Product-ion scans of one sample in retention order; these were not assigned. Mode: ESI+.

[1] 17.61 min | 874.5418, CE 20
1. 146.980 = 45
2. 186.078 = 22
3. 623.491 = 100
4. 624.495 = 32
5. 625.505 = 22
6. 747.491 = 28
7. 749.497 = 25
8. 806.552 = 73
9. 808.570 = 38
10. 874.542 = 54

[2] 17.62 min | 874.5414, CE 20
1. 146.981 = 100
2. 184.071 = 56
3. 625.509 = 66
4. 747.482 = 59
5. 760.550 = 27
6. 806.554 = 93
7. 807.563 = 35
8. 808.569 = 32
9. 809.572 = 32
10. 874.541 = 58

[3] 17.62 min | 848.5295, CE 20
1. 146.981 = 95
2. 184.070 = 64
3. 597.473 = 76
4. 665.501 = 39
5. 668.522 = 56
6. 765.548 = 40
7. 780.545 = 100
8. 782.551 = 76
9. 846.624 = 40
10. 848.519 = 62

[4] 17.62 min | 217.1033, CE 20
1. 44.057 = 100
2. 104.975 = 18
3. 180.214 = 18

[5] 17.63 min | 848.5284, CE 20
1. 146.979 = 100
2. 184.071 = 37
3. 597.480 = 29
4. 599.488 = 42
5. 665.502 = 27
6. 666.496 = 27
7. 780.540 = 37
8. 782.555 = 43
9. 789.487 = 27
10. 848.524 = 42

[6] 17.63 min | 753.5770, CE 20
1. 184.071 = 100
2. 441.231 = 36
3. 542.482 = 35
4. 551.498 = 35
5. 570.513 = 34
6. 571.517 = 37
7. 579.549 = 34
8. 751.510 = 36
9. 751.571 = 61
10. 753.583 = 73

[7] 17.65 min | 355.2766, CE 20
1. 41.041 = 3
2. 57.070 = 3
3. 65.037 = 3
4. 118.009 = 1
5. 143.047 = 1
6. 173.074 = 3
7. 175.936 = 1
8. 212.975 = 4
9. 264.262 = 2
10. 355.277 = 100

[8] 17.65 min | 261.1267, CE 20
1. 98.021 = 18
2. 134.081 = 4
3. 137.167 = 4
4. 200.967 = 4
5. 261.129 = 100

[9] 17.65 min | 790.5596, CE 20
1. 146.980 = 8
2. 184.071 = 100
3. 185.071 = 7
4. 186.073 = 6
5. 731.482 = 6
6. 780.537 = 13
7. 788.599 = 27
8. 788.628 = 7
9. 788.662 = 8
10. 790.564 = 22

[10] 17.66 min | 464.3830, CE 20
1. 55.054 = 2
2. 124.967 = 3
3. 125.125 = 2
4. 184.070 = 2
5. 188.061 = 2
6. 283.171 = 1
7. 343.197 = 1
8. 364.247 = 2
9. 377.194 = 1
10. 464.383 = 100

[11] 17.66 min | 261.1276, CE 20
1. 58.472 = 4
2. 67.350 = 4
3. 70.823 = 4
4. 85.386 = 4
5. 98.817 = 4
6. 115.439 = 4
7. 125.428 = 4
8. 140.247 = 4
9. 142.074 = 11
10. 261.127 = 100

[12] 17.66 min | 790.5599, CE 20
1. 55.060 = 5
2. 146.980 = 24
3. 184.071 = 100
4. 185.073 = 14
5. 186.078 = 7
6. 597.487 = 5
7. 731.488 = 6
8. 788.602 = 23
9. 788.668 = 8
10. 790.566 = 14

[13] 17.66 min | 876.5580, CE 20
1. 121.097 = 53
2. 146.980 = 100
3. 184.071 = 45
4. 603.520 = 48
5. 623.494 = 81
6. 625.510 = 54
7. 806.556 = 50
8. 807.568 = 47
9. 808.577 = 49
10. 876.556 = 67

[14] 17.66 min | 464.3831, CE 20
1. 80.022 = 1
2. 132.848 = 1
3. 184.068 = 3
4. 198.839 = 1
5. 336.258 = 3
6. 348.699 = 3
7. 377.192 = 2
8. 379.192 = 2
9. 416.417 = 2
10. 464.382 = 100

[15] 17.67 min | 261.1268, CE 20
1. 84.875 = 5
2. 171.105 = 5
3. 178.883 = 5
4. 261.126 = 100

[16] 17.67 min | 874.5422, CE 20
1. 59.047 = 51
2. 146.980 = 71
3. 184.069 = 73
4. 623.494 = 59
5. 625.508 = 93
6. 747.487 = 85
7. 806.549 = 100
8. 808.569 = 82
9. 809.565 = 47
10. 874.547 = 84

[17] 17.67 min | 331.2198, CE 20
1. 40.960 = 34
2. 158.131 = 9
3. 189.051 = 9
4. 240.267 = 54
5. 243.305 = 9
6. 265.883 = 9
7. 331.221 = 100

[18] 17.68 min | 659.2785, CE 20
1. 45.033 = 12
2. 147.006 = 14
3. 148.921 = 9
4. 289.170 = 9
5. 323.180 = 6
6. 350.185 = 7
7. 369.347 = 10
8. 391.157 = 7
9. 563.610 = 13
10. 659.277 = 100

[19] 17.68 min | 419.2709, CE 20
1. 53.000 = 3
2. 83.009 = 5
3. 117.054 = 6
4. 126.976 = 3
5. 151.094 = 3
6. 155.065 = 3
7. 200.101 = 3
8. 359.141 = 3
9. 363.181 = 3
10. 419.270 = 100

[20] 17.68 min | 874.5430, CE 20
1. 146.980 = 57
2. 184.069 = 56
3. 623.492 = 100
4. 624.493 = 47
5. 625.505 = 47
6. 789.485 = 44
7. 806.555 = 68
8. 807.555 = 56
9. 808.575 = 45
10. 874.538 = 60

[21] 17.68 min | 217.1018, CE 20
1. 44.050 = 95
2. 52.074 = 21
3. 77.992 = 21
4. 115.859 = 21
5. 139.118 = 21
6. 217.100 = 100

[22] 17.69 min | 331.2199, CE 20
1. 45.033 = 48
2. 67.891 = 9
3. 149.155 = 9
4. 158.030 = 42
5. 240.923 = 9
6. 310.008 = 9
7. 313.266 = 40
8. 314.876 = 9
9. 331.219 = 100

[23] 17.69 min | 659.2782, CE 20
1. 45.033 = 12
2. 146.980 = 8
3. 177.109 = 6
4. 184.886 = 6
5. 320.225 = 10
6. 419.219 = 8
7. 508.264 = 8
8. 520.500 = 6
9. 637.045 = 10
10. 659.277 = 100

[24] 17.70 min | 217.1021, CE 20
1. 43.054 = 98
2. 148.955 = 15
3. 169.187 = 15
4. 180.147 = 15
5. 217.103 = 100

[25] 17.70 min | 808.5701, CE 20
1. 86.095 = 9
2. 146.980 = 59
3. 184.071 = 87
4. 603.528 = 13
5. 623.491 = 20
6. 624.495 = 10
7. 625.508 = 24
8. 626.509 = 12
9. 806.555 = 77
10. 808.570 = 100

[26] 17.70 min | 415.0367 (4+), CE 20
1. 43.055 = 99
2. 57.071 = 44
3. 59.987 = 79
4. 116.050 = 59
5. 165.089 = 48
6. 184.070 = 43
7. 211.960 = 30
8. 271.151 = 62
9. 415.035 = 100
10. 417.035 = 37

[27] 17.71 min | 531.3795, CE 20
1. 58.065 = 9
2. 121.064 = 3
3. 149.096 = 6
4. 196.014 = 4
5. 260.942 = 5
6. 264.263 = 5
7. 275.231 = 3
8. 349.183 = 3
9. 466.385 = 3
10. 531.381 = 100

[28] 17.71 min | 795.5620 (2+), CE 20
1. 146.980 = 56
2. 184.071 = 100
3. 780.541 = 48
4. 781.543 = 28
5. 782.554 = 32
6. 783.558 = 22
7. 806.555 = 32
8. 807.560 = 26
9. 808.566 = 41
10. 810.576 = 12

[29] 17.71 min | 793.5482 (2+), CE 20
1. 86.096 = 25
2. 146.980 = 61
3. 184.071 = 100
4. 780.541 = 61
5. 781.545 = 31
6. 782.554 = 70
7. 783.558 = 26
8. 784.573 = 33
9. 806.560 = 53
10. 808.577 = 46

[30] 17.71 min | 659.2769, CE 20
1. 45.034 = 22
2. 335.211 = 11
3. 443.343 = 6
4. 489.376 = 13
5. 545.475 = 6
6. 642.577 = 8
7. 644.381 = 7
8. 657.417 = 20
9. 657.542 = 8
10. 659.279 = 100

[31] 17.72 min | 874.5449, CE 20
1. 146.981 = 45
2. 184.070 = 80
3. 601.509 = 36
4. 623.500 = 65
5. 624.495 = 82
6. 625.503 = 39
7. 747.482 = 52
8. 806.555 = 100
9. 808.567 = 54
10. 874.536 = 71

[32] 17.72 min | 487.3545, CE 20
1. 45.033 = 3
2. 46.036 = 3
3. 126.003 = 2
4. 141.107 = 2
5. 305.152 = 2
6. 397.286 = 3
7. 409.375 = 2
8. 443.409 = 1
9. 464.344 = 2
10. 487.355 = 100

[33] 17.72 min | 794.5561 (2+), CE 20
1. 86.096 = 19
2. 146.979 = 49
3. 184.071 = 100
4. 780.536 = 33
5. 781.543 = 16
6. 782.557 = 48
7. 796.511 = 20
8. 806.554 = 26
9. 807.557 = 23
10. 808.571 = 38

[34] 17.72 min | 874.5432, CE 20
1. 40.961 = 50
2. 184.070 = 41
3. 623.493 = 37
4. 625.507 = 100
5. 806.557 = 90
6. 807.563 = 41
7. 808.574 = 43
8. 835.653 = 31
9. 856.932 = 33
10. 874.547 = 82

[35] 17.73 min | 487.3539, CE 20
1. 46.065 = 4
2. 158.961 = 2
3. 211.128 = 3
4. 291.229 = 2
5. 292.924 = 3
6. 305.149 = 2
7. 339.138 = 2
8. 347.226 = 2
9. 424.396 = 1
10. 487.353 = 100

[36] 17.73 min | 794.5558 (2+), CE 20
1. 146.980 = 47
2. 184.071 = 100
3. 780.540 = 26
4. 781.544 = 17
5. 782.550 = 31
6. 792.573 = 20
7. 794.559 = 21
8. 806.554 = 29
9. 807.556 = 15
10. 808.573 = 32

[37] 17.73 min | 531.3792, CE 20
1. 57.068 = 4
2. 89.054 = 5
3. 104.001 = 3
4. 131.083 = 3
5. 226.950 = 3
6. 295.112 = 3
7. 397.285 = 3
8. 529.080 = 2
9. 529.388 = 3
10. 531.382 = 100

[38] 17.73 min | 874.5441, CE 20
1. 146.980 = 100
2. 603.526 = 35
3. 623.496 = 37
4. 749.504 = 25
5. 806.551 = 35
6. 807.563 = 25
7. 808.574 = 24
8. 809.573 = 31
9. 872.554 = 26
10. 874.541 = 59

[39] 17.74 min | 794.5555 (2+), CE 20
1. 146.980 = 29
2. 184.071 = 100
3. 599.492 = 17
4. 780.540 = 40
5. 781.544 = 17
6. 782.558 = 34
7. 784.574 = 21
8. 806.557 = 49
9. 807.559 = 21
10. 808.571 = 35

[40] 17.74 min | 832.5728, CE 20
1. 124.998 = 20
2. 134.016 = 17
3. 146.980 = 61
4. 184.072 = 58
5. 185.071 = 17
6. 649.509 = 29
7. 650.513 = 26
8. 651.583 = 20
9. 652.593 = 61
10. 832.566 = 100

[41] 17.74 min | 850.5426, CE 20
1. 146.980 = 100
2. 184.071 = 60
3. 577.509 = 62
4. 597.478 = 91
5. 665.503 = 54
6. 668.523 = 45
7. 780.539 = 77
8. 781.550 = 72
9. 782.557 = 60
10. 848.565 = 53

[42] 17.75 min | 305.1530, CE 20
1. 52.099 = 6
2. 63.519 = 6
3. 66.266 = 6
4. 69.338 = 6
5. 77.082 = 6
6. 93.059 = 17
7. 133.097 = 29
8. 212.236 = 68
9. 279.017 = 24
10. 305.150 = 100

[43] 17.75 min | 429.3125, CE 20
1. 43.054 = 19
2. 59.994 = 3
3. 79.914 = 3
4. 87.114 = 3
5. 133.086 = 15
6. 150.822 = 3
7. 155.083 = 3
8. 159.877 = 3
9. 325.311 = 13
10. 429.312 = 100

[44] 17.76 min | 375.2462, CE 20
1. 146.160 = 1
2. 150.088 = 3
3. 234.295 = 1
4. 285.199 = 1
5. 286.709 = 1
6. 307.060 = 1
7. 307.716 = 1
8. 317.223 = 1
9. 375.245 = 100

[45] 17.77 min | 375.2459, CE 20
1. 41.039 = 2
2. 44.049 = 1
3. 45.033 = 3
4. 166.064 = 1
5. 187.838 = 1
6. 256.950 = 1
7. 283.257 = 1
8. 357.292 = 1
9. 375.245 = 100

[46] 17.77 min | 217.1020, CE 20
1. 55.053 = 34
2. 67.963 = 12
3. 70.064 = 69
4. 217.103 = 100

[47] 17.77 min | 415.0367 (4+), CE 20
1. 43.018 = 44
2. 57.069 = 100
3. 71.084 = 38
4. 116.051 = 47
5. 117.053 = 44
6. 142.938 = 37
7. 150.097 = 32
8. 263.254 = 42
9. 415.037 = 92
10. 417.264 = 37

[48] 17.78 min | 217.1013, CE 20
1. 70.065 = 24
2. 185.947 = 24
3. 195.814 = 24
4. 213.859 = 24
5. 217.101 = 100

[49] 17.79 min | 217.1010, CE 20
1. 42.561 = 20
2. 62.872 = 20
3. 70.381 = 20
4. 88.602 = 20
5. 88.780 = 20
6. 98.935 = 20
7. 159.526 = 20
8. 165.294 = 20
9. 210.125 = 20
10. 217.101 = 100

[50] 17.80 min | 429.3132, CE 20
1. 86.092 = 23
2. 90.973 = 19
3. 93.108 = 4
4. 158.812 = 4
5. 165.018 = 14
6. 189.015 = 14
7. 227.951 = 15
8. 270.198 = 20
9. 325.305 = 12
10. 429.313 = 100

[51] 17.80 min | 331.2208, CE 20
1. 53.084 = 10
2. 194.830 = 10
3. 204.189 = 10
4. 236.832 = 10
5. 240.262 = 67
6. 241.255 = 10
7. 247.172 = 10
8. 271.191 = 10
9. 295.999 = 10
10. 331.219 = 100

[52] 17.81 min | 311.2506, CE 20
1. 68.059 = 4
2. 90.085 = 4
3. 110.998 = 4
4. 135.000 = 16
5. 160.170 = 4
6. 198.905 = 4
7. 227.910 = 4
8. 260.267 = 4
9. 292.190 = 12
10. 311.250 = 100

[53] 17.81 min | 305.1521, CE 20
1. 50.355 = 7
2. 52.472 = 7
3. 63.209 = 7
4. 71.090 = 42
5. 74.770 = 7
6. 84.949 = 7
7. 89.461 = 7
8. 91.052 = 43
9. 144.387 = 8
10. 305.155 = 100

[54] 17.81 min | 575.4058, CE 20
1. 45.000 = 2
2. 52.035 = 2
3. 75.982 = 2
4. 326.301 = 14
5. 366.335 = 5
6. 410.431 = 2
7. 464.377 = 7
8. 561.816 = 7
9. 573.489 = 4
10. 575.404 = 100

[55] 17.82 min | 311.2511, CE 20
1. 45.036 = 59
2. 81.107 = 14
3. 135.051 = 73
4. 167.141 = 41
5. 208.960 = 14
6. 251.131 = 47
7. 253.275 = 14
8. 311.251 = 100

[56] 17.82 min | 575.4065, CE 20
1. 41.037 = 15
2. 60.940 = 2
3. 87.992 = 2
4. 120.960 = 2
5. 136.048 = 14
6. 270.237 = 9
7. 312.248 = 7
8. 464.388 = 9
9. 505.218 = 5
10. 575.406 = 100

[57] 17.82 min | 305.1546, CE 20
1. 58.065 = 24
2. 91.053 = 36
3. 105.107 = 5
4. 136.041 = 5
5. 173.131 = 22
6. 192.921 = 5
7. 212.234 = 28
8. 215.924 = 5
9. 250.163 = 5
10. 305.152 = 100

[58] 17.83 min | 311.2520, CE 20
1. 58.069 = 15
2. 67.053 = 100
3. 69.069 = 73
4. 216.830 = 15
5. 254.126 = 15
6. 270.280 = 15
7. 306.886 = 15
8. 311.250 = 77

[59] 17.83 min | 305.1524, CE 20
1. 40.880 = 3
2. 43.054 = 19
3. 45.035 = 20
4. 49.754 = 3
5. 55.053 = 17
6. 58.064 = 40
7. 93.289 = 5
8. 212.239 = 22
9. 232.202 = 13
10. 305.153 = 100

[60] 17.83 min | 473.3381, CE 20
1. 81.067 = 12
2. 124.135 = 5
3. 135.001 = 32
4. 176.854 = 5
5. 220.978 = 5
6. 226.945 = 16
7. 297.128 = 5
8. 315.283 = 5
9. 317.671 = 5
10. 473.342 = 100

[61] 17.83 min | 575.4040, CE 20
1. 40.959 = 9
2. 120.964 = 5
3. 136.045 = 5
4. 167.141 = 6
5. 174.128 = 3
6. 296.312 = 4
7. 443.978 = 2
8. 464.377 = 4
9. 495.318 = 3
10. 575.405 = 100

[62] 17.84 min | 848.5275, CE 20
1. 146.980 = 81
2. 283.262 = 34
3. 576.502 = 35
4. 640.488 = 34
5. 665.501 = 100
6. 667.514 = 39
7. 721.464 = 71
8. 780.535 = 92
9. 782.559 = 39
10. 846.631 = 38

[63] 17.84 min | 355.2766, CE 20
1. 41.038 = 3
2. 46.065 = 3
3. 58.065 = 6
4. 59.047 = 2
5. 61.026 = 2
6. 67.054 = 2
7. 69.069 = 3
8. 251.235 = 2
9. 290.749 = 2
10. 355.277 = 100

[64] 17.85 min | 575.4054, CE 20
1. 165.096 = 2
2. 221.951 = 2
3. 300.954 = 2
4. 308.858 = 2
5. 318.184 = 9
6. 363.237 = 7
7. 372.216 = 9
8. 464.383 = 13
9. 573.384 = 6
10. 575.408 = 100

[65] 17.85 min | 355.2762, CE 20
1. 40.960 = 2
2. 45.033 = 2
3. 46.064 = 5
4. 58.065 = 3
5. 61.052 = 3
6. 69.069 = 4
7. 71.086 = 6
8. 82.940 = 2
9. 336.299 = 2
10. 355.277 = 100

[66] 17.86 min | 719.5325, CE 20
1. 40.961 = 20
2. 59.054 = 32
3. 59.063 = 28
4. 119.083 = 27
5. 162.135 = 29
6. 184.072 = 94
7. 349.192 = 22
8. 353.225 = 100
9. 717.531 = 83
10. 717.982 = 22

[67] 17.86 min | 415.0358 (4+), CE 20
1. 55.054 = 44
2. 57.070 = 75
3. 59.991 = 46
4. 72.079 = 53
5. 87.045 = 46
6. 165.090 = 55
7. 172.113 = 100
8. 364.829 = 53
9. 397.288 = 72
10. 417.235 = 51

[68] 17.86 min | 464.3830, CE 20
1. 130.048 = 3
2. 136.818 = 1
3. 250.102 = 1
4. 251.123 = 1
5. 305.175 = 1
6. 305.231 = 2
7. 397.279 = 1
8. 464.383 = 100

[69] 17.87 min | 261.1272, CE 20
1. 158.104 = 36
2. 161.054 = 6
3. 244.783 = 6
4. 261.128 = 100

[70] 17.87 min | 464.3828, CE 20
1. 45.032 = 4
2. 171.060 = 2
3. 171.133 = 1
4. 253.218 = 2
5. 312.004 = 2
6. 337.158 = 1
7. 354.297 = 2
8. 377.184 = 4
9. 397.287 = 2
10. 464.383 = 100

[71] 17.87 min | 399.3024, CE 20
1. 67.053 = 4
2. 71.089 = 4
3. 83.084 = 3
4. 124.999 = 6
5. 184.072 = 8
6. 237.079 = 3
7. 264.263 = 2
8. 266.274 = 3
9. 277.279 = 3
10. 399.303 = 100

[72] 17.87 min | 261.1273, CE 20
1. 84.078 = 7
2. 147.887 = 7
3. 160.209 = 7
4. 261.128 = 100

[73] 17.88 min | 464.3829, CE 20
1. 40.961 = 2
2. 127.034 = 2
3. 172.034 = 1
4. 184.122 = 2
5. 199.091 = 1
6. 327.224 = 2
7. 377.189 = 2
8. 378.189 = 1
9. 403.068 = 2
10. 464.384 = 100

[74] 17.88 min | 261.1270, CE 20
1. 76.936 = 4
2. 129.018 = 4
3. 174.920 = 4
4. 261.128 = 100

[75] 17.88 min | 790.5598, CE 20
1. 86.093 = 8
2. 124.997 = 11
3. 146.979 = 18
4. 184.071 = 100
5. 185.074 = 24
6. 780.546 = 9
7. 782.559 = 10
8. 788.598 = 26
9. 788.657 = 9
10. 790.562 = 35

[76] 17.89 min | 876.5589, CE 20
1. 623.492 = 52
2. 626.571 = 41
3. 691.525 = 34
4. 750.508 = 47
5. 806.558 = 51
6. 808.573 = 100
7. 809.634 = 36
8. 874.540 = 46
9. 874.641 = 62
10. 876.550 = 78

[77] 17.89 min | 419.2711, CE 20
1. 52.999 = 2
2. 116.050 = 4
3. 117.055 = 2
4. 149.022 = 3
5. 155.060 = 4
6. 199.027 = 3
7. 243.045 = 3
8. 265.250 = 2
9. 372.309 = 2
10. 419.272 = 100

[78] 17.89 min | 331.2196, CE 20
1. 43.022 = 5
2. 62.054 = 5
3. 67.023 = 5
4. 111.970 = 5
5. 176.069 = 5
6. 185.952 = 5
7. 240.266 = 46
8. 254.803 = 5
9. 283.879 = 5
10. 331.222 = 100

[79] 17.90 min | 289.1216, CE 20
1. 42.040 = 43
2. 47.921 = 8
3. 62.951 = 8
4. 91.006 = 8
5. 166.850 = 8
6. 172.088 = 8
7. 221.133 = 16
8. 247.172 = 37
9. 248.020 = 8
10. 289.122 = 100

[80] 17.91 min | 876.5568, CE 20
1. 146.980 = 69
2. 601.507 = 46
3. 623.492 = 46
4. 625.503 = 56
5. 749.495 = 58
6. 806.561 = 60
7. 807.553 = 41
8. 808.572 = 100
9. 874.541 = 84
10. 876.552 = 55

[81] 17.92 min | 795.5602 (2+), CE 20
1. 146.979 = 94
2. 184.070 = 100
3. 780.540 = 49
4. 782.556 = 31
5. 784.566 = 19
6. 797.515 = 18
7. 806.555 = 32
8. 807.558 = 41
9. 808.570 = 41
10. 809.579 = 22

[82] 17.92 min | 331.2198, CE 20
1. 45.033 = 36
2. 78.911 = 8
3. 115.967 = 8
4. 147.023 = 28
5. 167.069 = 40
6. 185.108 = 8
7. 211.934 = 28
8. 238.121 = 8
9. 264.754 = 8
10. 331.219 = 100

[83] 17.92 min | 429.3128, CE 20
1. 40.960 = 20
2. 45.039 = 17
3. 46.063 = 3
4. 57.994 = 3
5. 133.983 = 18
6. 135.933 = 3
7. 155.047 = 3
8. 231.881 = 3
9. 411.349 = 16
10. 429.314 = 100

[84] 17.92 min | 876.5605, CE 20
1. 146.981 = 46
2. 184.072 = 100
3. 604.533 = 39
4. 623.498 = 35
5. 625.507 = 29
6. 806.555 = 67
7. 807.541 = 30
8. 808.572 = 72
9. 874.538 = 46
10. 876.565 = 51

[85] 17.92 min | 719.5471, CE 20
1. 147.114 = 20
2. 159.115 = 21
3. 184.068 = 64
4. 225.109 = 24
5. 349.192 = 31
6. 351.214 = 33
7. 353.222 = 36
8. 717.526 = 22
9. 717.555 = 43
10. 719.545 = 100

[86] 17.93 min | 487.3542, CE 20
1. 45.034 = 9
2. 118.919 = 9
3. 177.867 = 1
4. 261.225 = 4
5. 266.834 = 1
6. 298.842 = 1
7. 302.043 = 1
8. 305.156 = 9
9. 425.393 = 5
10. 487.354 = 100

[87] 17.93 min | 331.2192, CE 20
1. 61.058 = 13
2. 100.980 = 13
3. 127.129 = 13
4. 163.075 = 13
5. 174.054 = 66
6. 196.978 = 39
7. 243.114 = 13
8. 243.192 = 13
9. 259.294 = 13
10. 331.215 = 100

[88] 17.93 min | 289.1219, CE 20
1. 76.916 = 7
2. 85.980 = 7
3. 107.956 = 7
4. 118.099 = 7
5. 161.056 = 18
6. 165.873 = 7
7. 176.065 = 32
8. 242.245 = 28
9. 289.119 = 100

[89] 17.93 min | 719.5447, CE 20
1. 184.070 = 60
2. 207.205 = 19
3. 226.948 = 22
4. 239.138 = 26
5. 349.193 = 18
6. 349.227 = 22
7. 351.210 = 62
8. 353.226 = 86
9. 717.526 = 42
10. 719.548 = 100

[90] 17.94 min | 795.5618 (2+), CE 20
1. 146.980 = 73
2. 184.070 = 100
3. 603.524 = 23
4. 780.546 = 33
5. 781.546 = 23
6. 782.552 = 38
7. 806.558 = 27
8. 807.562 = 32
9. 808.568 = 28
10. 809.572 = 25

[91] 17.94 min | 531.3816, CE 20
1. 65.089 = 1
2. 75.875 = 1
3. 187.077 = 1
4. 194.782 = 1
5. 209.997 = 1
6. 269.315 = 1
7. 274.999 = 1
8. 465.380 = 6
9. 513.375 = 4
10. 531.380 = 100

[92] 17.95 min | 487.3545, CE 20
1. 73.027 = 4
2. 165.088 = 3
3. 209.114 = 5
4. 224.026 = 5
5. 315.180 = 3
6. 352.885 = 6
7. 375.242 = 3
8. 424.391 = 8
9. 425.400 = 4
10. 487.354 = 100

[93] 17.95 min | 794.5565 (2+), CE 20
1. 57.069 = 18
2. 146.979 = 72
3. 184.072 = 100
4. 780.544 = 25
5. 782.556 = 36
6. 784.575 = 28
7. 796.510 = 24
8. 806.557 = 47
9. 807.559 = 20
10. 808.571 = 52

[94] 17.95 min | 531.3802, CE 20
1. 77.890 = 1
2. 107.084 = 8
3. 255.280 = 1
4. 336.342 = 1
5. 350.415 = 1
6. 400.318 = 1
7. 417.200 = 5
8. 465.381 = 4
9. 487.357 = 5
10. 531.379 = 100

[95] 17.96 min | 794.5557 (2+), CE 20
1. 146.979 = 48
2. 184.070 = 100
3. 780.540 = 32
4. 781.540 = 16
5. 782.551 = 21
6. 796.518 = 11
7. 806.554 = 19
8. 807.560 = 31
9. 808.574 = 20
10. 835.653 = 10

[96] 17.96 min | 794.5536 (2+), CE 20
1. 146.980 = 63
2. 184.071 = 100
3. 780.537 = 41
4. 781.545 = 23
5. 782.555 = 28
6. 792.575 = 27
7. 794.557 = 24
8. 806.558 = 59
9. 807.559 = 27
10. 808.565 = 24

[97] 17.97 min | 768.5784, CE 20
1. 146.980 = 15
2. 165.159 = 11
3. 184.070 = 100
4. 415.035 = 12
5. 551.493 = 10
6. 568.499 = 10
7. 753.566 = 11
8. 760.570 = 11
9. 766.554 = 13
10. 768.578 = 47

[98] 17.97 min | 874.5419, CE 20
1. 146.979 = 92
2. 479.296 = 34
3. 623.493 = 82
4. 626.509 = 55
5. 691.524 = 37
6. 747.485 = 43
7. 748.479 = 42
8. 806.555 = 100
9. 808.569 = 40
10. 874.543 = 47

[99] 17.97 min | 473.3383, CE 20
1. 112.847 = 3
2. 121.128 = 3
3. 153.809 = 3
4. 221.172 = 9
5. 243.911 = 3
6. 249.210 = 3
7. 259.201 = 16
8. 359.874 = 23
9. 420.349 = 12
10. 473.336 = 100

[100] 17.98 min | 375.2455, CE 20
1. 287.103 = 2
2. 375.246 = 100

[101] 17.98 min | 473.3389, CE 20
1. 44.048 = 52
2. 78.914 = 9
3. 82.016 = 9
4. 97.996 = 9
5. 133.031 = 9
6. 160.984 = 9
7. 172.946 = 9
8. 183.059 = 18
9. 293.206 = 29
10. 473.339 = 100

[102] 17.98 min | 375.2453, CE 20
1. 62.987 = 4
2. 69.070 = 3
3. 71.047 = 4
4. 178.833 = 3
5. 198.133 = 4
6. 198.966 = 2
7. 294.107 = 3
8. 297.125 = 3
9. 314.170 = 3
10. 375.245 = 100

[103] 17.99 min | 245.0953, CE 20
1. 53.451 = 17
2. 55.905 = 17
3. 57.068 = 72
4. 63.209 = 17
5. 74.249 = 17
6. 77.078 = 100
7. 130.477 = 17
8. 156.377 = 17

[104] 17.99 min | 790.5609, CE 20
1. 71.072 = 7
2. 86.095 = 9
3. 146.979 = 25
4. 184.071 = 100
5. 185.074 = 8
6. 783.560 = 12
7. 788.539 = 7
8. 788.604 = 24
9. 788.844 = 7
10. 790.561 = 39

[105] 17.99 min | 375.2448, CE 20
1. 45.032 = 5
2. 54.059 = 1
3. 66.969 = 1
4. 126.090 = 1
5. 129.986 = 3
6. 155.874 = 1
7. 176.850 = 1
8. 249.107 = 1
9. 337.155 = 2
10. 375.246 = 100

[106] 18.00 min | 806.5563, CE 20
1. 146.980 = 83
2. 184.071 = 22
3. 601.510 = 16
4. 603.522 = 9
5. 623.493 = 31
6. 624.497 = 10
7. 625.507 = 21
8. 749.495 = 9
9. 804.540 = 11
10. 806.554 = 100

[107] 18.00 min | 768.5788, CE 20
1. 60.083 = 11
2. 146.982 = 18
3. 184.071 = 100
4. 360.972 = 10
5. 369.344 = 10
6. 587.466 = 11
7. 758.557 = 19
8. 759.570 = 9
9. 766.562 = 26
10. 768.578 = 75

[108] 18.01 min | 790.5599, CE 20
1. 57.069 = 26
2. 146.980 = 62
3. 147.982 = 24
4. 184.071 = 100
5. 696.378 = 22
6. 780.539 = 32
7. 788.546 = 28
8. 788.598 = 76
9. 788.662 = 43
10. 790.559 = 42

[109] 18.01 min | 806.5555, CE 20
1. 146.980 = 77
2. 184.070 = 22
3. 601.514 = 8
4. 602.512 = 9
5. 621.481 = 8
6. 623.489 = 20
7. 624.500 = 17
8. 625.510 = 23
9. 804.538 = 10
10. 806.554 = 100

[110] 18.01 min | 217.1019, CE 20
1. 66.028 = 30
2. 86.085 = 27
3. 126.090 = 73
4. 192.082 = 27
5. 217.101 = 100

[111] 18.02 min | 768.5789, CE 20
1. 62.980 = 7
2. 124.995 = 16
3. 172.112 = 7
4. 184.071 = 100
5. 213.113 = 8
6. 651.557 = 14
7. 726.558 = 8
8. 766.518 = 7
9. 766.561 = 9
10. 768.578 = 40

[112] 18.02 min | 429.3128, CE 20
1. 57.079 = 4
2. 95.035 = 4
3. 158.963 = 31
4. 167.049 = 4
5. 176.069 = 4
6. 186.823 = 4
7. 217.182 = 4
8. 226.951 = 13
9. 325.303 = 17
10. 429.314 = 100

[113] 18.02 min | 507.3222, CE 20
1. 63.054 = 4
2. 65.988 = 4
3. 100.099 = 4
4. 120.120 = 4
5. 132.043 = 4
6. 136.109 = 4
7. 243.118 = 7
8. 358.190 = 13
9. 477.301 = 10
10. 507.323 = 100

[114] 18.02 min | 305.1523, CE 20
1. 42.579 = 21
2. 54.263 = 3
3. 58.064 = 52
4. 60.639 = 3
5. 67.702 = 3
6. 71.085 = 19
7. 91.055 = 19
8. 110.564 = 3
9. 159.055 = 15
10. 305.151 = 100

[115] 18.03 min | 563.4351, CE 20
1. 121.097 = 40
2. 131.989 = 7
3. 195.094 = 46
4. 196.104 = 22
5. 200.202 = 7
6. 234.978 = 33
7. 339.255 = 38
8. 546.524 = 27
9. 561.462 = 23
10. 563.437 = 100

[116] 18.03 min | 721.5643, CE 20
1. 60.084 = 24
2. 97.100 = 18
3. 184.071 = 72
4. 225.107 = 20
5. 351.206 = 50
6. 353.223 = 28
7. 383.325 = 22
8. 419.270 = 17
9. 719.544 = 100
10. 721.569 = 91

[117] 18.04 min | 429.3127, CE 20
1. 46.065 = 50
2. 106.955 = 4
3. 162.909 = 23
4. 197.767 = 4
5. 217.868 = 4
6. 258.917 = 4
7. 315.261 = 4
8. 325.304 = 36
9. 357.363 = 4
10. 429.314 = 100

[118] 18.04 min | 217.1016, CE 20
1. 41.907 = 100
2. 125.051 = 100
3. 129.173 = 100
4. 144.025 = 100
5. 172.034 = 100

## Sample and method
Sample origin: Homo sapiens
Mass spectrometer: Bruker TIMS tof MS
Material: urine
Extract: FASP filtrate
Run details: sample source: Urine; chromatography: Reversed phase; Bruker Intensity Solo 1.8 C18-2 (2.1 × 100 mm 1.8 μm 90 Å); factor: Metabolite peak Area
Title: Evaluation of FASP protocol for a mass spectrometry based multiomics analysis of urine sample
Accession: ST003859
